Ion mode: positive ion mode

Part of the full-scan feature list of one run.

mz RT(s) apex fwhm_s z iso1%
830.506 926 7.8e1 6 - -
740.492 926 5.2e1 6 - -
772.498 926 4.0e1 8 - -
625.439 927 1.2e2 8 - -
792.500 927 1.0e2 4 - -
243.882 927 8.3e1 36 1 24
763.465 927 5.9e1 4 - -
674.438 927 5.3e1 3 - -
869.401 927 5.1e1 10 - -
272.275 927 4.9e1 6 - -
656.278 927 3.8e1 3 - -
229.138 927 3.4e1 6 - -
543.394 928 8.5e1 5 1 33
677.351 928 7.1e1 6 - -
475.301 928 7.0e1 5 - -
717.393 928 9.9e1 5 - -
762.478 928 9.8e1 7 - -
781.507 928 9.7e1 7 - -
143.959 928 6.5e1 32 - -
272.271 928 5.3e1 4 - -
640.287 928 3.3e1 4 - -
762.466 929 9.3e1 8 - -
794.530 929 6.5e1 3 - -
718.388 929 5.4e1 2 - -
847.502 929 3.8e1 4 - -
798.527 929 1.3e2 7 - -
804.495 929 1.2e2 9 - -
747.455 929 6.2e1 9 - -
613.447 929 4.2e1 6 - -
501.348 929 4.1e1 11 - -
764.475 929 3.8e1 5 - -
735.409 929 3.4e1 7 - -
752.462 930 1.1e2 4 - -
821.485 930 9.2e1 5 - -
711.351 930 6.7e1 3 - -
245.877 930 5.2e1 9 - -
715.198 930 4.4e1 15 - -
663.384 930 4.1e1 3 - -
715.462 931 3.9e1 5 - -
706.423 931 3.4e1 8 - -
969.570 931 3.4e1 10 - -
975.554 931 3.3e1 8 - -
805.500 932 8.5e1 6 - -
770.530 932 7.4e1 6 - -
752.480 932 6.3e1 6 - -
182.962 932 6.1e1 6 - -
635.420 932 3.3e1 3 - -
316.200 933 8.0e1 3 - -
685.268 933 7.7e1 7 - -
673.425 933 4.9e1 21 - -
469.285 933 4.1e1 7 - -
651.421 933 4.5e1 7 - -
689.421 933 4.2e1 4 - -
648.397 933 4.1e1 9 - -
819.484 933 4.0e1 3 - -
967.544 933 3.4e1 5 - -
821.495 934 1.2e2 9 - -
399.247 934 8.9e1 7 - -
632.405 934 7.3e1 9 - -
221.152 934 5.9e1 6 - -
986.575 934 5.9e1 8 - -
722.450 934 3.5e1 6 - -
586.445 934 3.5e1 8 - -
435.284 934 1.3e2 8 - -
381.237 934 1.0e2 8 - -
451.279 934 9.9e1 8 - -
587.456 934 7.5e1 11 - -
655.268 934 6.8e1 7 - -
382.244 934 5.9e1 7 - -
667.406 934 5.6e1 8 - -
182.960 934 5.5e1 9 - -
520.352 934 5.5e1 5 - -
791.488 934 5.1e1 5 - -
452.281 934 4.9e1 5 - -
757.531 934 4.7e1 4 - -
689.407 934 3.9e1 7 - -
605.465 934 3.8e1 9 - -
475.306 934 3.6e1 7 - -
952.565 934 3.2e1 6 - -
821.505 935 8.7e1 3 - -
474.311 935 8.2e1 7 - -
106.907 935 7.1e1 32 - -
653.264 935 5.7e1 5 1 66
824.530 935 5.1e1 5 1 70
736.482 935 4.8e1 8 - -
467.270 935 4.7e1 7 - -
333.203 935 4.3e1 7 - -
681.393 935 3.9e1 10 - -
814.539 935 3.7e1 9 - -
831.473 935 1.3e2 4 1 46
634.413 935 1.1e2 8 - -
619.422 935 9.1e1 8 - -
665.394 935 7.6e1 7 - -
343.224 935 7.0e1 8 - -
291.193 935 6.5e1 8 - -
436.294 935 4.9e1 5 - -
704.416 935 4.8e1 4 - -
572.469 935 3.8e1 5 - -
359.224 935 3.8e1 8 - -
434.275 935 3.5e1 7 - -
631.401 936 7.4e1 5 - -
415.243 936 5.6e1 4 - -
315.189 936 5.0e1 8 - -
591.481 936 4.2e1 4 - -
688.423 936 3.5e1 5 - -
625.432 936 5.9e1 5 - -
818.504 936 5.8e1 6 - -
951.563 936 4.5e1 3 - -
338.335 936 4.1e1 11 - -
658.418 936 3.6e1 11 - -
404.215 936 3.5e1 6 - -
407.254 936 3.4e1 5 - -
843.491 937 8.0e1 6 - -
335.257 937 7.2e1 12 - -
582.418 937 4.1e1 2 - -
311.256 937 3.4e1 9 - -
850.538 937 3.3e1 5 - -
838.562 937 5.3e1 4 - -
614.450 937 3.9e1 7 - -
188.958 937 3.2e1 7 - -
823.536 938 9.5e1 6 - -
980.607 938 6.2e1 12 1 53
836.548 938 5.5e1 9 - -
844.475 938 4.1e1 2 - -
742.495 938 3.6e1 5 - -
723.339 938 8.0e1 4 - -
752.471 938 7.0e1 4 - -
643.454 938 7.0e1 7 - -
262.253 938 4.3e1 6 - -
606.284 938 3.8e1 9 - -
146.980 938 3.7e1 15 - -
985.564 939 9.7e1 12 - -
714.464 939 8.5e1 16 - -
571.457 939 7.3e1 5 - -
784.446 939 4.4e1 4 - -
338.338 939 3.2e1 4 - -
672.417 939 8.0e1 15 - -
747.468 939 7.9e1 7 - -
797.549 939 7.0e1 4 - -
597.472 939 5.0e1 7 - -
763.487 940 8.6e1 8 - -
746.482 940 7.3e1 5 - -
335.251 940 6.4e1 4 - -
848.510 940 4.6e1 9 - -
751.367 940 4.2e1 7 - -
717.409 940 1.2e2 6 1 46
735.394 940 1.1e2 6 - -
685.271 940 8.8e1 4 1 45
727.443 940 7.2e1 14 - -
515.364 940 6.6e1 3 - -
969.561 940 6.2e1 11 - -
691.407 940 4.8e1 7 - -
814.524 940 4.5e1 3 - -
533.367 940 4.1e1 6 - -
229.141 940 3.7e1 14 - -
656.274 940 3.6e1 13 - -
666.408 940 3.5e1 6 - -
753.469 940 3.2e1 9 - -
826.557 941 1.3e2 6 - -
730.427 941 1.1e2 4 - -
735.383 941 1.0e2 5 - -
693.416 941 6.3e1 8 1 65
988.605 941 6.3e1 3 - -
986.561 941 5.8e1 10 - -
717.269 941 5.1e1 4 - -
770.527 941 4.9e1 5 - -
337.270 941 4.0e1 10 - -
271.275 941 3.6e1 3 - -
711.325 941 3.6e1 6 - -
677.411 941 3.4e1 6 - -
760.458 941 3.2e1 6 - -
745.476 941 1.3e2 6 - -
731.426 941 9.6e1 7 - -
695.370 941 8.4e1 6 - -
701.268 941 5.2e1 7 - -
675.430 941 4.7e1 13 - -
667.275 941 4.4e1 5 - -
489.345 941 4.2e1 15 - -
722.460 941 3.4e1 6 - -
963.594 941 3.3e1 16 - -
262.250 941 3.3e1 12 - -
842.553 942 8.7e1 10 - -
789.477 942 8.7e1 3 - -
665.405 942 8.5e1 7 - -
505.373 942 4.2e1 10 - -
802.481 942 1.1e2 8 - -
655.264 942 6.6e1 11 - -
726.452 942 6.2e1 7 - -
672.283 942 6.2e1 9 - -
691.268 942 6.0e1 7 1 55
690.410 942 3.8e1 4 - -
529.386 942 3.3e1 6 - -
733.415 943 8.2e1 4 - -
847.503 943 7.6e1 9 - -
989.606 943 4.9e1 8 - -
964.607 943 4.6e1 16 - -
993.563 943 1.2e2 6 - -
988.615 943 7.2e1 5 - -
703.267 943 4.4e1 3 - -
816.518 944 1.2e2 6 - -
